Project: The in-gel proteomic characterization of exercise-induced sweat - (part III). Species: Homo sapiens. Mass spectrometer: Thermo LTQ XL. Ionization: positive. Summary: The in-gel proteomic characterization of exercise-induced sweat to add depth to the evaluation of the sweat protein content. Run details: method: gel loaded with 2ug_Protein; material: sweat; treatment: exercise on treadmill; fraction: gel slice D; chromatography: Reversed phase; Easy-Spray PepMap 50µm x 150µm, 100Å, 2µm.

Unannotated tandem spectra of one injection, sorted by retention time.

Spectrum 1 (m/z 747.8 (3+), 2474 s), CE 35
VS (above 60% of base peak)	950.1, 857.1
S (25-60%)	906.7, 700.6
M (5-25%)	806.6, 729.4, 1006.8, 473.0, 730.3, 950.8, 738.7, 711.7, 1042.1, 689.3, 671.5, 731.3, 701.7, 695.4, 612.3, 717.6, 721.9, 857.8

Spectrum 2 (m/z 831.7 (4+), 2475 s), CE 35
VS (above 60% of base peak)	818.4, 1001.6
S (25-60%)	758.5, 780.4, 759.4, 816.3, 773.1, 817.3, 814.2, 1009.5, 1069.3, 760.5, 932.5, 653.1
M (5-25%)	1058.1, 882.3, 1002.2, 797.9, 813.3, 798.8, 1108.9, 379.7

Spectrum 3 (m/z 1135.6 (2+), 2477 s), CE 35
VS (above 60% of base peak)	1001.3
M (5-25%)	1653.9, 1050.7, 1414.7, 1655.0, 1258.6
W (below 5%)	1740.8, 992.0, 992.6, 625.4

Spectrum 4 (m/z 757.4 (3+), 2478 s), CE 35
VS (above 60% of base peak)	1001.0
S (25-60%)	992.3, 625.4, 931.4
M (5-25%)	739.6, 1001.7, 391.4, 740.5, 661.9, 700.9, 538.4, 668.0, 741.4, 867.0, 940.2, 736.7, 1376.8, 270.0, 984.0, 823.3, 1012.4, 617.3

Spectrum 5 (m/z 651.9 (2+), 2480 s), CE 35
VS (above 60% of base peak)	1102.7, 874.6
S (25-60%)	759.6, 633.1, 446.2, 559.4, 634.1, 316.1
M (5-25%)	987.7, 1156.5, 928.4, 544.3, 708.2, 375.2, 856.7, 1039.3, 1084.4, 642.2, 932.7, 631.3, 744.4, 1057.3

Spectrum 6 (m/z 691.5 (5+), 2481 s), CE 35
VS (above 60% of base peak)	818.7
S (25-60%)	651.5, 756.0, 818.1
M (5-25%)	796.7, 751.8, 813.2, 836.3, 727.7, 679.6, 814.2, 745.6, 665.6, 790.8, 789.7, 819.5, 831.8
W (below 5%)	708.7, 674.6, 855.8, 671.2, 734.4

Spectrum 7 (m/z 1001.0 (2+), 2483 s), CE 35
VS (above 60% of base peak)	1258.6, 827.5, 1414.9, 1143.7, 1653.8
S (25-60%)	862.3, 870.9, 944.3, 1485.7, 1259.7, 828.1, 1415.8, 625.4, 1045.7, 867.5, 932.6, 1654.9, 743.3, 1187.8, 983.4, 754.4, 829.5

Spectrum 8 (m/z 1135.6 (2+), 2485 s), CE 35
VS (above 60% of base peak)	1001.0, 1001.6
M (5-25%)	1653.9, 1050.8, 1414.7, 1654.9, 1258.7, 992.3, 1740.9
W (below 5%)	625.4, 1485.7, 871.2, 827.8, 1415.7, 1012.5, 617.3, 867.5, 754.5, 1741.9

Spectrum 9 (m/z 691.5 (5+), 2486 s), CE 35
VS (above 60% of base peak)	818.4
S (25-60%)	755.9, 651.4
M (5-25%)	751.6, 727.7, 813.2, 836.3, 665.7, 673.3, 674.3, 796.8, 654.9, 679.5, 789.3, 814.2, 745.6, 676.5
W (below 5%)	848.2, 819.4, 831.7, 682.2, 905.3

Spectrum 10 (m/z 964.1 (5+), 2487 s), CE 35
VS (above 60% of base peak)	1204.1
M (5-25%)	903.4, 1152.1, 1155.1, 744.0, 911.4, 1172.2, 744.6, 946.0, 1308.9, 1402.6, 1147.4
W (below 5%)	746.4, 1114.3, 944.7, 1241.8, 1171.1, 1148.0, 550.2, 1076.5, 1143.3, 747.0

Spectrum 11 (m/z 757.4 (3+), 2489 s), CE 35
VS (above 60% of base peak)	1001.1
S (25-60%)	992.1, 740.5, 739.6
M (5-25%)	625.4, 538.4, 1376.5, 714.6, 931.5, 741.6, 667.9, 992.8, 736.9, 735.6, 391.3, 701.0, 745.7, 720.9, 566.6, 681.1, 867.2, 823.5

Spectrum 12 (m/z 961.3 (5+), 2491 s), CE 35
VS (above 60% of base peak)	1204.5, 1203.8, 1148.6
S (25-60%)	903.2, 1144.1
M (5-25%)	1147.8, 1168.5, 746.8, 1199.3, 903.9, 911.9, 943.7, 1139.9, 1144.9, 1176.7, 1151.6, 942.0, 1123.3, 1150.9, 935.2, 939.1, 928.2

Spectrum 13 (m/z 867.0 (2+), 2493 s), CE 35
VS (above 60% of base peak)	1134.7, 835.5
S (25-60%)	1320.7, 948.6, 1471.7, 707.4, 1453.7, 849.3, 625.3
M (5-25%)	375.2, 446.3, 812.4, 1340.6, 767.3, 482.2, 668.3, 1233.7, 581.2, 547.3, 848.4, 262.2, 880.3

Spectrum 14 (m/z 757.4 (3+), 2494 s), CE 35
VS (above 60% of base peak)	738.5, 739.4
S (25-60%)	747.8, 1001.0, 740.2, 699.8
M (5-25%)	736.5, 944.7, 735.5, 734.7, 700.7, 627.1, 945.6, 992.8, 992.1, 725.1, 743.3, 810.4, 776.1, 1050.9, 643.3, 744.8

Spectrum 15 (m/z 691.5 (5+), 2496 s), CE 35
VS (above 60% of base peak)	818.5
S (25-60%)	651.6, 756.0
M (5-25%)	796.8, 727.7, 751.7, 674.3, 673.5, 836.3, 813.0, 675.3, 745.6, 647.9, 665.8, 663.4
W (below 5%)	671.4, 1007.6, 679.5, 734.1, 655.3, 789.4, 929.3

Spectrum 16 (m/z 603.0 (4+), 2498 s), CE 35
VS (above 60% of base peak)	716.0
M (5-25%)	710.1, 580.0, 237.1, 585.3, 653.9, 584.5
W (below 5%)	572.4, 716.8, 770.4, 523.6

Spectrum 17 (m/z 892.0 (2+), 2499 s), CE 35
VS (above 60% of base peak)	1087.6
S (25-60%)	771.0, 696.4
M (5-25%)	873.3, 1186.7, 874.1, 869.1, 597.3, 827.5, 579.4, 858.6, 678.5, 728.4, 870.3
W (below 5%)	882.0, 818.7, 882.7, 876.9, 583.3, 871.1, 875.0, 825.7

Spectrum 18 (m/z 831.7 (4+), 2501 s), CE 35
VS (above 60% of base peak)	818.9, 1001.6, 758.5
S (25-60%)	1002.2, 773.1, 818.2, 814.4, 759.7, 1058.8, 1009.4, 605.6, 780.4, 815.9, 1058.2, 798.1
M (5-25%)	881.8, 760.7, 944.4, 379.8, 816.7, 932.6, 597.1

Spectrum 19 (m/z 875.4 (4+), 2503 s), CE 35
VS (above 60% of base peak)	1023.9, 825.7, 1100.6
S (25-60%)	821.3, 1066.9, 964.7, 927.9, 970.6, 768.2, 1018.1, 813.0, 1061.0, 838.7
M (5-25%)	856.4, 952.8, 857.4, 862.5, 858.2, 816.8, 759.6, 763.8, 896.4

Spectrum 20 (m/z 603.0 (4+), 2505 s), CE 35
VS (above 60% of base peak)	716.0
M (5-25%)	710.1, 237.1, 579.9, 572.5
W (below 5%)	654.0, 585.5, 770.3, 584.6, 265.1

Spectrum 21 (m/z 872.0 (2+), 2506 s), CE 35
VS (above 60% of base peak)	1198.5, 1199.4, 799.7
S (25-60%)	544.6, 863.0, 1087.7, 1088.6, 380.3, 1346.7, 1345.8, 1149.2, 1149.8, 1508.8, 766.7
M (5-25%)	971.9, 853.7, 1056.3, 799.1, 1089.6, 1509.9, 854.6, 863.6

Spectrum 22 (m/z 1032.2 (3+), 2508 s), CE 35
VS (above 60% of base peak)	1290.7, 1247.4, 982.3
S (25-60%)	1014.0, 1291.4, 1014.8, 996.5, 1281.9, 1067.5, 988.4, 1015.7
M (5-25%)	976.6, 1147.3, 1203.6, 999.9, 953.6, 1068.7, 515.2, 1204.2, 1009.5, 1013.3, 1286.9

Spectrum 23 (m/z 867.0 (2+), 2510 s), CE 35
VS (above 60% of base peak)	1134.7
S (25-60%)	835.5, 1320.7, 948.6, 707.4, 1471.7, 848.7, 1453.6
M (5-25%)	482.2, 625.4, 446.3, 849.6, 812.4, 581.2, 1340.7, 262.2, 1026.6, 1233.9, 547.4, 767.4, 1358.6, 1322.2

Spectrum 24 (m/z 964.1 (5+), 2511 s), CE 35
VS (above 60% of base peak)	1204.1
S (25-60%)	1152.0
M (5-25%)	903.3, 744.2, 1148.1, 1172.1, 941.8, 746.8, 946.5, 911.3, 1170.3, 1180.5, 938.4
W (below 5%)	1147.5, 1076.4, 1402.6, 1241.7, 1155.0, 1308.6, 937.6, 1271.0, 653.4

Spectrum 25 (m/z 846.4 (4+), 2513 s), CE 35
VS (above 60% of base peak)	784.4, 861.3
S (25-60%)	867.2, 1118.6, 828.7, 827.8
M (5-25%)	746.2, 1241.7, 1300.4, 785.4, 827.0, 800.8, 1147.7, 829.7, 1046.8, 1069.1, 782.1, 834.7, 883.4, 984.6, 834.0
W (below 5%)	814.4

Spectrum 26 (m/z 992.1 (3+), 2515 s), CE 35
VS (above 60% of base peak)	1163.6, 906.6, 780.6
S (25-60%)	974.6, 1415.4, 1164.6, 729.5, 1220.6
M (5-25%)	898.1, 1559.8, 1204.1, 973.5, 1090.7, 1416.5, 963.3, 1204.8, 975.7, 1126.4, 892.7, 849.8, 863.5, 977.6

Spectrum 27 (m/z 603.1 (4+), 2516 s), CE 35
VS (above 60% of base peak)	715.9
M (5-25%)	710.1, 580.1, 585.4, 572.5, 237.0
W (below 5%)	584.5, 757.4, 265.1

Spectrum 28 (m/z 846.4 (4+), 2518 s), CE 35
VS (above 60% of base peak)	784.4, 861.3
S (25-60%)	867.3, 1118.9, 746.3
M (5-25%)	785.5, 828.4, 1300.5, 834.3, 1241.7, 800.7, 1069.1, 1147.6, 829.4, 984.6, 822.6, 713.4
W (below 5%)	862.1, 1046.9, 392.8, 1242.3, 867.9

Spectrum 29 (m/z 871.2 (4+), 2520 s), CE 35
VS (above 60% of base peak)	1198.2, 1087.7
S (25-60%)	799.2, 544.3
M (5-25%)	766.1, 971.8, 1148.5, 1149.2, 853.0, 1198.8, 1055.6, 1032.2, 728.4, 853.9, 1088.7, 843.6, 800.3, 1133.8, 1056.2, 851.2, 760.2
W (below 5%)	838.8

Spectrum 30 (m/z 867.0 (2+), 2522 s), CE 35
VS (above 60% of base peak)	1134.6, 835.5
S (25-60%)	1050.3, 1320.9, 707.5, 948.8, 1471.6, 848.7, 1049.6, 1453.6
M (5-25%)	767.1, 375.3, 625.4, 1026.4, 1233.7, 446.4, 849.6, 482.2, 976.0, 976.7, 581.4, 262.1

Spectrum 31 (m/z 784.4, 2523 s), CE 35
VS (above 60% of base peak)	572.4
M (5-25%)	766.3, 580.1, 767.4, 765.2
W (below 5%)	670.4

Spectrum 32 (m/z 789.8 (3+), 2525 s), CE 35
VS (above 60% of base peak)	713.5, 716.4, 475.3, 770.1, 947.0, 829.4
S (25-60%)	588.5, 942.7, 696.3, 1061.7, 772.3, 1097.3, 1425.5, 947.8, 826.3, 771.4
M (5-25%)	1063.4, 714.1, 360.2, 741.3, 778.2, 761.6

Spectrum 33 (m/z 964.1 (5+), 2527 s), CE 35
VS (above 60% of base peak)	1204.3
S (25-60%)	1152.1, 1203.6
M (5-25%)	903.7, 1147.8, 903.0, 911.4, 743.9, 946.6, 1172.2, 744.6, 746.7, 1171.3, 1083.0, 1154.9, 1113.9, 1402.7, 1078.5, 937.4, 653.7, 550.4, 779.8

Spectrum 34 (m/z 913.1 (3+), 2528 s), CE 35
VS (above 60% of base peak)	816.1, 869.4, 845.7
S (25-60%)	1232.5, 778.4, 863.6, 997.1, 784.4
M (5-25%)	839.9, 1061.4, 997.7, 1125.4, 940.8, 847.7, 1268.2, 790.5, 822.0, 1167.0, 836.2, 1176.3, 1223.7, 1267.6

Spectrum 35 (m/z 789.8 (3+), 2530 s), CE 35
VS (above 60% of base peak)	740.9, 770.0, 713.6, 475.3, 716.5, 772.6, 771.3, 829.5, 588.4, 947.0, 1097.3
S (25-60%)	826.7, 776.6, 942.7, 564.2, 1061.7, 777.7, 696.3, 761.3, 727.1, 947.7, 773.7

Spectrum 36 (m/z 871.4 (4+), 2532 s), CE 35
VS (above 60% of base peak)	1198.1, 799.2, 1087.7, 853.4
S (25-60%)	544.6, 1148.6, 852.5, 1031.9, 766.3
M (5-25%)	851.2, 1032.9, 861.7, 839.1, 971.5, 1198.8, 859.4, 830.2, 843.8, 854.3, 1079.0, 816.7, 1337.0

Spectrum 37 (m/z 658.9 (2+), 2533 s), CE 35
VS (above 60% of base peak)	573.5, 460.4, 641.2
S (25-60%)	448.2, 671.4, 544.3, 572.7, 786.8, 773.5, 1116.7, 640.3, 649.6, 744.4, 1124.5, 1001.8, 642.2, 839.3, 888.8, 888.1, 623.1, 726.2, 316.2

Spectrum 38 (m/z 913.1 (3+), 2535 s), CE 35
VS (above 60% of base peak)	816.1, 845.7, 869.4
S (25-60%)	778.3, 997.3, 839.8, 1232.2, 1232.9, 784.4, 1061.4, 863.3
M (5-25%)	790.6, 1268.0, 847.8, 940.6, 821.9, 1125.1, 895.4, 810.2, 864.0, 1125.7, 1176.2

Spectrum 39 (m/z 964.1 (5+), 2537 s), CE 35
VS (above 60% of base peak)	1204.0
S (25-60%)	1204.6, 1152.1, 903.4, 1147.6
M (5-25%)	744.2, 1172.1, 1154.9, 911.8, 1143.8, 946.0, 746.7, 938.1, 1402.6, 946.8, 1171.0, 779.8, 1041.5, 1113.9, 653.5, 934.2, 1076.4

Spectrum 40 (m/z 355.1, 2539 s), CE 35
VS (above 60% of base peak)	267.0
M (5-25%)	285.0, 337.0
W (below 5%)	339.2

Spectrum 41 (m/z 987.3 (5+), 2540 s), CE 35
VS (above 60% of base peak)	1242.6, 932.3, 1201.0
S (25-60%)	968.9, 1080.2, 927.9, 969.8, 967.8
M (5-25%)	1013.6, 1236.7, 911.1, 951.6, 1243.3, 1113.1, 956.8, 759.6, 1125.0, 1207.7, 1189.5, 959.7, 961.0, 944.6

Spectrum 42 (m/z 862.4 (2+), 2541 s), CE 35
VS (above 60% of base peak)	1125.5, 843.9
S (25-60%)	1311.5, 828.4, 844.6, 822.7, 1119.5, 599.4, 991.6, 830.7, 1099.4, 1100.3
M (5-25%)	747.1, 846.5, 835.4, 1120.3, 850.3, 826.3, 987.1, 1243.5, 1093.9, 817.7

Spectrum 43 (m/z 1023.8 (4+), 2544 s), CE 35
VS (above 60% of base peak)	1316.4, 1132.5, 1175.0, 1252.5, 1762.1, 1276.8, 1420.4, 1275.7, 570.4, 1088.7
S (25-60%)	1283.5, 1245.1, 1280.7, 811.6, 1281.4, 1641.6, 1057.0, 1087.6, 1051.1, 1282.9, 1065.3, 1006.8

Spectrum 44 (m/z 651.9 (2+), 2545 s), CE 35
VS (above 60% of base peak)	1102.5, 874.6, 446.4
S (25-60%)	559.4, 759.7, 1057.5, 632.9, 987.7, 375.2, 634.1
M (5-25%)	1039.5, 316.2, 910.4, 928.4, 1156.5, 857.5, 429.2, 246.2, 357.2, 1138.4, 726.3, 544.3

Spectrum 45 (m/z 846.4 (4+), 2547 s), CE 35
VS (above 60% of base peak)	784.5, 861.4
S (25-60%)	867.4, 828.1
M (5-25%)	834.1, 785.6, 828.9, 1118.7, 1300.4, 1119.4, 1241.8, 746.3, 713.1, 829.8, 782.0, 830.9, 824.5, 815.1, 838.1, 822.2, 790.7, 1067.5

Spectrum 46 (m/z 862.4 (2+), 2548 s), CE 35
VS (above 60% of base peak)	1125.7, 749.1, 967.7, 1030.4, 844.5, 828.6, 843.6
S (25-60%)	1242.9, 987.0, 948.6, 941.4, 729.5, 1119.6, 1029.7, 817.2, 1100.4, 929.6, 850.7, 1157.6, 1311.8, 600.3, 911.3

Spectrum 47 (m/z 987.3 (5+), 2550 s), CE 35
VS (above 60% of base peak)	1242.7, 932.3
S (25-60%)	1201.4, 1243.5
M (5-25%)	967.8, 1200.8, 933.2, 1080.7, 1013.5, 969.7, 1080.0, 968.9, 911.4, 1051.4, 928.4, 1208.5, 759.5, 1207.6, 1112.9, 1113.7, 1196.7, 970.6

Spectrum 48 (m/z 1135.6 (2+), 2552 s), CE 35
VS (above 60% of base peak)	1001.3
M (5-25%)	1653.8, 1050.8, 1414.7, 1654.9, 992.3, 1258.7
W (below 5%)	1740.8

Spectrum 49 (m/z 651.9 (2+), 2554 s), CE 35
VS (above 60% of base peak)	1102.7, 874.5
S (25-60%)	559.4, 446.4, 987.6, 1156.5, 759.6
M (5-25%)	1057.5, 857.4, 375.3, 633.3, 928.5, 631.1, 839.3, 316.3, 910.4, 672.5, 634.2, 726.3, 708.1, 357.3, 744.4

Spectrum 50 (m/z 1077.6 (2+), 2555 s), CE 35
VS (above 60% of base peak)	1635.0, 1327.9, 818.0, 1636.0
S (25-60%)	818.7, 1328.9, 1046.0, 809.4
M (5-25%)	1060.0, 827.5, 1036.9, 1059.4, 891.7, 1117.8, 1538.0, 988.7, 646.5, 520.2, 962.1, 971.1, 816.7, 1060.6

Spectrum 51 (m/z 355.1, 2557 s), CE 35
VS (above 60% of base peak)	267.0
M (5-25%)	284.9
W (below 5%)	337.2

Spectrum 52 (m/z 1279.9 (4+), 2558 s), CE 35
VS (above 60% of base peak)	1430.8, 1261.5, 1428.5, 1195.4, 827.5, 1352.8, 1051.8
S (25-60%)	1163.4, 1576.6, 1532.2, 1315.0, 1577.4, 1178.1, 1176.0, 1243.3, 1244.5, 1042.6, 815.2, 1262.5, 1728.7, 1964.7
M (5-25%)	1149.0

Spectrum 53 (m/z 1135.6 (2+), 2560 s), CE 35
VS (above 60% of base peak)	1001.3
M (5-25%)	1653.9, 1050.8, 1654.9, 1414.7, 1258.7
W (below 5%)	1740.9, 992.1, 625.3, 827.7

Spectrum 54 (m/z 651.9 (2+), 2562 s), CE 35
VS (above 60% of base peak)	1102.6, 874.6
S (25-60%)	987.5, 446.3, 759.6, 559.5, 1156.4, 316.2
M (5-25%)	672.7, 857.5, 633.3, 634.1, 375.3, 928.4, 744.4, 1138.5, 1057.6, 726.3, 544.5, 246.2, 429.3, 910.3

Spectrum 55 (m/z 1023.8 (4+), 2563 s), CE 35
VS (above 60% of base peak)	1175.3, 1276.8, 1132.5
S (25-60%)	1275.7, 570.4, 1006.8, 1005.8, 1088.6, 1283.4, 1169.0, 811.6, 1280.9, 1761.9, 1327.4, 1525.9, 1316.2, 1245.3, 1060.6, 1532.8, 1065.5, 992.1
M (5-25%)	1244.5

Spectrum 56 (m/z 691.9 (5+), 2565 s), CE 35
VS (above 60% of base peak)	818.6
S (25-60%)	651.5
M (5-25%)	756.4, 751.7, 674.2, 727.9, 796.7, 813.2, 836.3, 755.7, 673.2, 789.5, 682.3, 671.1, 676.3, 665.6, 814.1
W (below 5%)	641.9, 745.5, 650.8, 680.0, 790.7

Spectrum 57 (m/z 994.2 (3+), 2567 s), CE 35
VS (above 60% of base peak)	1291.0
S (25-60%)	1247.5, 1203.9
M (5-25%)	1282.0, 976.7, 977.7, 950.8, 1147.3, 401.2
W (below 5%)	1190.3, 966.5, 940.5, 1069.3, 944.9, 1282.7, 958.4, 1292.2, 982.2, 1375.0, 938.9, 1204.7

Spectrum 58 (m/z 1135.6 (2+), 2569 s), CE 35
VS (above 60% of base peak)	1001.2
M (5-25%)	1050.8, 1653.8, 1654.8, 1414.7, 1258.6
W (below 5%)	992.1, 1740.9, 827.7, 625.5, 1485.7

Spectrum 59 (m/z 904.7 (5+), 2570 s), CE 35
VS (above 60% of base peak)	1094.3
M (5-25%)	1066.0, 1037.8, 1144.3, 882.0, 977.5, 858.4, 1138.3, 1033.5, 1110.8, 854.0, 1061.7, 887.7
W (below 5%)	875.3, 1089.7, 1220.3, 849.8, 886.2, 886.8, 888.9, 892.4, 972.8

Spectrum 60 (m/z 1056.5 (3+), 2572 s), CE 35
VS (above 60% of base peak)	1095.8, 1208.8, 752.3, 1152.1, 865.5, 978.6
S (25-60%)	1143.2, 1252.4, 1199.9
M (5-25%)	1038.3, 1152.8, 1039.3, 1037.2, 1087.1, 988.9, 1023.7, 1016.6, 1086.4, 1497.3, 1143.9, 665.4, 942.4

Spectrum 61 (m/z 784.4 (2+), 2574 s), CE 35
VS (above 60% of base peak)	572.4
S (25-60%)	1121.6, 580.1, 717.4
M (5-25%)	554.3, 851.5, 766.6, 830.6, 765.8, 1064.6, 977.5, 691.4, 1306.7, 1143.5, 772.5, 767.4, 425.3, 1014.4, 738.3, 1103.6, 720.1, 774.9

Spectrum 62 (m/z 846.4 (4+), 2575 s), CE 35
VS (above 60% of base peak)	784.4
S (25-60%)	861.3, 828.3
M (5-25%)	867.4, 829.5, 746.2, 785.6, 1118.8, 837.3, 1242.2, 830.5, 800.8, 782.2, 834.4, 822.5, 810.7, 861.9, 971.0, 733.4, 811.9, 826.1, 954.9

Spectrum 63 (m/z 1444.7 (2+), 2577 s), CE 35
VS (above 60% of base peak)	1470.8, 1418.8
S (25-60%)	1542.0, 1400.7, 1401.7, 1217.8, 1338.1
M (5-25%)	1472.0, 1384.6, 1102.7, 1347.5, 1412.9, 1382.6, 1383.6, 1671.7, 1427.5, 1330.5, 1874.0, 1418.1, 1329.5, 1726.9, 760.5
